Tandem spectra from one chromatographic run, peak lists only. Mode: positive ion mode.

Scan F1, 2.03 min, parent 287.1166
93.074 : 0.280
139.035 : 0.420
169.058 : 0.310
201.182 : 0.310
230.092 : 0.270
242.077 : 0.410
270.075 : 0.400
271.079 : 0.350
283.118 : 0.280
285.281 : 1.000

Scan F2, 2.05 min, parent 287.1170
103.078 : 0.228
117.090 : 0.218
149.133 : 0.197
153.123 : 0.150
163.146 : 0.176
169.062 : 0.187
242.082 : 0.181
244.234 : 0.187
270.074 : 0.415
285.277 : 1.000

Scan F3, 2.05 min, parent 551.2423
98.065 : 0.122
137.085 : 0.106
230.113 : 0.091
237.161 : 0.091
287.101 : 1.000
288.105 : 0.197
403.218 : 0.110
455.230 : 0.098
487.530 : 0.094
490.836 : 0.118

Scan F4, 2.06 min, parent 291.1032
123.044 : 0.412
124.046 : 0.071
139.040 : 1.000
140.042 : 0.123
147.044 : 0.173
163.038 : 0.131
165.053 : 0.232
169.050 : 0.099
207.065 : 0.165
208.066 : 0.066

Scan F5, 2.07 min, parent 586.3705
169.068 : 0.582
246.104 : 0.605
287.101 : 1.000
301.153 : 0.605
365.142 : 0.837
432.731 : 0.628
436.742 : 0.954
584.122 : 0.698
584.603 : 0.605
584.667 : 0.675

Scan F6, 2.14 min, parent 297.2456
120.086 : 0.069
133.085 : 0.639
136.078 : 0.093
177.112 : 0.242
233.768 : 0.071
239.147 : 0.082
239.240 : 0.100
257.249 : 0.323
275.254 : 0.165
283.175 : 1.000

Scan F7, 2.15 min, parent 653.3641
120.084 : 0.875
126.054 : 0.750
129.101 : 0.750
321.160 : 1.000
390.277 : 0.781
561.239 : 0.843
570.247 : 0.875
606.591 : 0.875
621.023 : 0.781
651.761 : 0.813

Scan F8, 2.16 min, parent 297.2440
131.106 : 0.064
133.085 : 0.344
136.074 : 0.133
149.118 : 0.151
177.115 : 0.098
195.123 : 0.118
239.238 : 0.111
257.248 : 0.380
275.261 : 0.147
283.176 : 1.000

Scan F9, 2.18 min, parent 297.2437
117.091 : 0.092
131.104 : 0.066
133.086 : 0.413
149.118 : 0.187
177.112 : 0.257
195.121 : 0.062
221.138 : 0.048
239.149 : 0.114
257.249 : 0.130
283.176 : 1.000

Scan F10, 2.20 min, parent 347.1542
110.036 : 0.173
125.060 : 0.177
139.038 : 0.150
153.055 : 0.333
154.061 : 0.139
165.085 : 0.122
185.081 : 1.000
186.084 : 0.303
187.087 : 0.116
193.047 : 0.116

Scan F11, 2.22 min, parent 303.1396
118.064 : 0.070
122.036 : 0.246
123.039 : 0.120
137.059 : 1.000
138.064 : 0.267
139.064 : 0.070
185.115 : 0.083
241.080 : 0.104
284.182 : 0.126
285.121 : 0.110

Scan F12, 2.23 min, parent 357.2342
129.101 : 0.236
163.075 : 0.322
171.099 : 0.197
201.123 : 0.529
207.099 : 0.207
227.098 : 0.168
229.118 : 1.000
230.120 : 0.197
239.150 : 0.370
342.130 : 0.178

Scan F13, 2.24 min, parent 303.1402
104.130 : 0.064
122.035 : 0.178
132.103 : 0.064
136.075 : 0.076
137.059 : 1.000
138.062 : 0.148
186.123 : 0.064
201.078 : 0.071
246.126 : 0.066
284.173 : 0.086

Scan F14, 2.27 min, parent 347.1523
110.036 : 0.142
125.060 : 0.229
139.036 : 0.119
153.054 : 0.429
154.060 : 0.110
166.092 : 0.087
185.081 : 1.000
186.086 : 0.155
246.145 : 0.123
339.187 : 0.100

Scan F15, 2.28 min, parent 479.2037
182.055 : 0.315
185.080 : 0.835
209.081 : 1.000
227.091 : 0.696
251.092 : 0.341
263.090 : 0.348
281.101 : 0.725
282.107 : 0.454
299.113 : 0.355
311.115 : 0.322

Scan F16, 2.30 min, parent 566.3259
157.143 : 0.436
217.085 : 0.484
251.124 : 1.000
339.139 : 0.436
406.198 : 0.419
411.005 : 0.436
505.256 : 0.419
517.117 : 0.436
563.157 : 0.500
564.588 : 0.468

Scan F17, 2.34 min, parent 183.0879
95.049 : 0.287
104.026 : 0.287
110.038 : 0.400
121.102 : 0.625
139.050 : 0.612
141.958 : 1.000
163.077 : 0.325
166.092 : 0.325
177.974 : 0.300
181.046 : 0.462

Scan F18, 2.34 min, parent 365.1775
163.040 : 0.284
167.068 : 0.432
183.060 : 0.309
187.109 : 0.358
228.046 : 0.296
233.133 : 0.284
239.155 : 0.284
263.147 : 0.309
296.188 : 0.296
363.164 : 1.000

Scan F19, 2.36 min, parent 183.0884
97.969 : 0.409
138.046 : 0.379
141.961 : 1.000
159.965 : 0.470
161.065 : 0.424
163.029 : 0.606
163.075 : 0.394
163.941 : 0.409
181.039 : 0.485
181.085 : 0.728

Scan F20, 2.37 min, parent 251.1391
121.064 : 1.000
122.068 : 0.780
130.065 : 0.560
132.085 : 0.560
138.091 : 0.880
139.088 : 0.640
151.114 : 0.580
183.100 : 0.520
233.091 : 0.520
240.112 : 0.580

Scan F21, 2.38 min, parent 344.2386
105.032 : 0.359
133.086 : 0.563
134.087 : 0.168
163.075 : 0.233
164.079 : 0.252
177.112 : 0.434
221.142 : 0.146
283.176 : 0.204
327.200 : 1.000
328.204 : 0.236

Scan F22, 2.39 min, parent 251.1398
110.092 : 0.169
120.081 : 0.379
121.064 : 0.855
130.064 : 0.387
138.091 : 1.000
139.089 : 0.177
144.057 : 0.202
151.146 : 0.169
177.056 : 0.662
191.066 : 0.202

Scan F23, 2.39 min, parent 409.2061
120.080 : 0.667
165.082 : 0.667
170.061 : 0.667
190.011 : 0.584
191.073 : 0.667
233.159 : 1.000
251.104 : 0.584
286.140 : 0.584
293.185 : 0.584
406.703 : 0.639

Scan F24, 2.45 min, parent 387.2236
123.082 : 0.094
133.088 : 0.092
149.095 : 0.179
161.132 : 0.085
165.127 : 0.090
179.147 : 0.090
189.128 : 0.199
207.138 : 1.000
208.143 : 0.087
371.228 : 0.261

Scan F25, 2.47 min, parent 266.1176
102.055 : 0.240
130.050 : 1.000
148.060 : 0.495
149.062 : 0.087
165.095 : 0.069
180.118 : 0.077
187.110 : 0.082
220.094 : 0.107
237.209 : 0.066
248.148 : 0.066

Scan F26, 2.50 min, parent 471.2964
201.124 : 0.623
229.118 : 1.000
239.145 : 0.517
240.129 : 0.423
266.107 : 0.435
347.683 : 0.365
357.211 : 0.941
420.898 : 0.341
436.441 : 0.353
455.260 : 0.541

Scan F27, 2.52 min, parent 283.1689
103.074 : 0.481
105.071 : 0.218
166.088 : 0.195
187.111 : 0.429
236.090 : 0.188
242.084 : 0.256
251.087 : 0.909
252.087 : 0.188
265.141 : 0.211
281.138 : 1.000

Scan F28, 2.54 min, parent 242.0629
171.033 : 0.261
171.116 : 0.227
179.147 : 0.429
183.098 : 0.244
196.039 : 0.286
199.029 : 0.571
207.135 : 0.302
220.085 : 0.244
223.089 : 0.277
224.038 : 1.000

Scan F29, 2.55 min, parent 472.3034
129.101 : 0.088
133.086 : 0.078
137.061 : 0.064
173.072 : 0.074
214.115 : 0.070
261.131 : 0.193
305.159 : 0.074
455.249 : 1.000
456.250 : 0.187
457.251 : 0.129

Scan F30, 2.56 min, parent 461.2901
129.103 : 0.369
185.091 : 0.248
185.164 : 1.000
186.168 : 0.149
213.160 : 0.929
300.189 : 0.151
303.200 : 0.145
386.464 : 0.159
456.513 : 0.111
456.919 : 0.143

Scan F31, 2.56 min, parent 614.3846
159.092 : 0.486
185.166 : 1.000
187.082 : 0.586
213.157 : 1.000
226.113 : 0.514
360.229 : 0.657
371.153 : 0.614
466.274 : 0.529
484.295 : 0.557
611.763 : 0.472

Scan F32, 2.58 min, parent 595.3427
136.075 : 0.769
230.078 : 0.808
283.153 : 0.827
337.102 : 1.000
365.134 : 0.866
428.243 : 0.866
506.293 : 0.981
535.780 : 0.808
593.181 : 0.769
593.617 : 0.885

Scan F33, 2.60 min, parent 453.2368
120.080 : 0.697
137.063 : 0.379
179.068 : 0.379
193.095 : 0.424
281.134 : 0.364
335.670 : 0.379
343.193 : 0.439
349.178 : 0.364
451.216 : 1.000
451.276 : 0.666

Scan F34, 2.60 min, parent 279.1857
93.072 : 0.079
120.081 : 1.000
121.085 : 0.120
132.107 : 0.141
149.019 : 0.088
166.086 : 0.314
183.105 : 0.072
188.922 : 0.072
207.144 : 0.082
231.109 : 0.094

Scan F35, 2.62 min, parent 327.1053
123.043 : 0.230
147.045 : 0.216
175.039 : 0.730
176.037 : 0.250
217.048 : 0.311
284.078 : 0.237
285.279 : 1.000
286.280 : 0.338
303.287 : 0.209
325.168 : 0.270

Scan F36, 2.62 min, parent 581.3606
129.100 : 0.444
169.098 : 0.492
214.116 : 1.000
282.179 : 0.476
337.104 : 0.587
441.707 : 0.444
530.908 : 0.571
531.761 : 0.476
579.222 : 0.508
579.298 : 0.793

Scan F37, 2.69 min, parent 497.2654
132.100 : 1.000
137.064 : 0.556
157.101 : 0.463
224.166 : 0.482
227.104 : 0.574
256.154 : 0.556
257.134 : 0.629
374.709 : 0.482
397.470 : 0.611
453.226 : 0.482

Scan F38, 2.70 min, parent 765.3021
168.076 : 0.491
249.114 : 0.585
264.148 : 0.472
265.104 : 0.547
387.196 : 0.510
402.171 : 1.000
440.142 : 0.887
543.289 : 0.510
602.207 : 0.604
603.206 : 0.642

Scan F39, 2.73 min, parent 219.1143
129.068 : 0.388
131.051 : 0.321
131.084 : 0.224
155.063 : 0.206
159.078 : 0.358
160.053 : 0.267
173.084 : 0.400
189.091 : 1.000
201.090 : 0.897
217.104 : 0.267

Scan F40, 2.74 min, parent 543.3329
133.086 : 0.970
177.111 : 0.529
178.120 : 0.470
181.048 : 0.480
261.134 : 0.706
305.160 : 1.000
327.204 : 0.421
343.099 : 0.608
349.179 : 0.500
541.187 : 0.461

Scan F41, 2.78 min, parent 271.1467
166.090 : 0.424
169.992 : 0.424
189.044 : 0.746
233.067 : 0.695
235.132 : 1.000
247.118 : 0.441
251.080 : 0.983
263.148 : 0.441
264.228 : 0.475
269.133 : 0.542

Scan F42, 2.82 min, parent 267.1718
141.090 : 0.171
145.097 : 0.171
193.098 : 0.164
194.005 : 0.186
224.032 : 0.207
235.096 : 0.164
249.129 : 0.179
265.103 : 0.236
265.139 : 1.000
265.176 : 0.243

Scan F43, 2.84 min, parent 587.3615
133.086 : 1.000
155.070 : 0.471
177.112 : 0.583
261.134 : 0.554
287.145 : 0.345
305.159 : 0.723
349.183 : 0.947
481.267 : 0.296
499.275 : 0.316
543.304 : 0.296

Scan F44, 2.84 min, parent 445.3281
185.164 : 0.226
187.140 : 0.073
213.159 : 0.340
214.164 : 0.066
215.139 : 0.085
233.149 : 1.000
234.152 : 0.192
296.198 : 0.057
314.207 : 0.287
427.292 : 0.192

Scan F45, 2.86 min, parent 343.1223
105.032 : 0.048
109.030 : 0.063
140.045 : 0.066
155.070 : 0.064
163.074 : 0.095
181.049 : 1.000
182.052 : 0.112
199.058 : 0.087
325.090 : 0.150
326.095 : 0.072

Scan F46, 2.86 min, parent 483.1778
151.038 : 0.076
181.049 : 1.000
182.054 : 0.218
199.060 : 0.174
203.068 : 0.078
231.065 : 0.229
241.075 : 0.083
283.082 : 0.096
325.089 : 0.124
343.105 : 0.104

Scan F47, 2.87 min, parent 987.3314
181.049 : 0.108
221.040 : 0.066
295.091 : 0.062
344.109 : 0.053
501.173 : 0.064
505.132 : 1.000
506.134 : 0.379
507.132 : 0.108
519.138 : 0.064
927.782 : 0.053

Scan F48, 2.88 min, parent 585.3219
129.102 : 1.000
143.073 : 0.455
155.074 : 0.545
207.099 : 0.455
283.083 : 0.424
287.123 : 0.470
432.074 : 0.424
469.267 : 0.470
487.297 : 0.424
558.393 : 0.424

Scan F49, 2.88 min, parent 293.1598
133.082 : 0.542
166.088 : 0.653
174.071 : 0.403
189.048 : 0.583
207.054 : 0.611
233.070 : 0.723
259.092 : 0.458
275.175 : 0.597
285.161 : 1.000
291.127 : 0.583

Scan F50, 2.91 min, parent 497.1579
140.044 : 0.108
153.054 : 0.133
181.051 : 1.000
182.052 : 0.145
185.126 : 0.065
199.059 : 0.120
297.152 : 0.087
325.091 : 0.108
343.102 : 0.210
347.111 : 0.070

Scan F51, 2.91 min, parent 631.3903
99.044 : 0.689
133.084 : 0.978
155.068 : 0.711
177.111 : 0.634
181.051 : 0.667
221.140 : 0.600
261.131 : 0.578
305.159 : 0.745
349.188 : 0.945
437.236 : 1.000

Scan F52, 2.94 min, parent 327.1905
94.074 : 0.019
101.097 : 0.034
107.068 : 0.133
145.120 : 0.026
163.133 : 1.000
164.136 : 0.086
168.136 : 0.017
267.270 : 0.091
285.277 : 0.130
286.286 : 0.022

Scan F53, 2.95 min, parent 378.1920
100.968 : 0.190
129.001 : 0.257
217.053 : 1.000
218.056 : 0.313
233.064 : 0.207
235.063 : 0.721
236.064 : 0.207
305.143 : 0.207
334.144 : 0.765
376.173 : 0.346

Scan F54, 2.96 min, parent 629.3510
120.079 : 0.873
129.099 : 0.655
200.140 : 0.600
210.092 : 0.491
243.136 : 0.546
314.019 : 0.473
452.210 : 0.546
455.249 : 1.000
535.784 : 0.527
579.198 : 0.546

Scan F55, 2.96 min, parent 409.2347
113.029 : 0.222
131.037 : 0.122
147.029 : 0.089
147.074 : 0.089
208.796 : 0.093
219.094 : 0.107
247.085 : 1.000
248.086 : 0.126
265.095 : 0.163
363.207 : 0.204

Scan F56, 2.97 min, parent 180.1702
97.971 : 0.075
101.096 : 0.212
107.070 : 0.657
128.061 : 0.108
145.016 : 0.084
154.076 : 0.220
160.088 : 0.082
163.026 : 0.135
163.133 : 1.000
164.136 : 0.125

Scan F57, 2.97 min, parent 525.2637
137.059 : 0.888
163.073 : 0.170
181.047 : 0.296
237.124 : 0.159
295.133 : 0.240
327.159 : 1.000
328.163 : 0.229
345.172 : 0.246
365.137 : 0.288
470.214 : 0.170

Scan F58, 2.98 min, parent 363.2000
122.035 : 0.291
133.062 : 0.212
137.059 : 1.000
138.062 : 0.130
163.077 : 0.468
203.103 : 0.144
282.092 : 0.147
295.132 : 0.223
327.157 : 0.309
361.179 : 0.133

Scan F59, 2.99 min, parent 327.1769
101.096 : 0.152
107.070 : 0.365
137.059 : 0.121
137.096 : 0.145
145.125 : 0.131
163.077 : 0.145
163.133 : 1.000
164.136 : 0.241
285.278 : 0.386
295.140 : 0.135

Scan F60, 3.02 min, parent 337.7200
133.085 : 0.149
144.075 : 0.104
177.112 : 0.128
188.103 : 0.171
232.128 : 0.174
318.196 : 0.393
318.696 : 0.112
326.711 : 0.126
329.187 : 1.000
329.688 : 0.366

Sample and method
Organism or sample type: Homo sapiens
Instrument: maXis
Preparation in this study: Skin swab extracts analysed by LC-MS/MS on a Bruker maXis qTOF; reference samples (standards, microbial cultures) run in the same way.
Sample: material: skin swab
Project: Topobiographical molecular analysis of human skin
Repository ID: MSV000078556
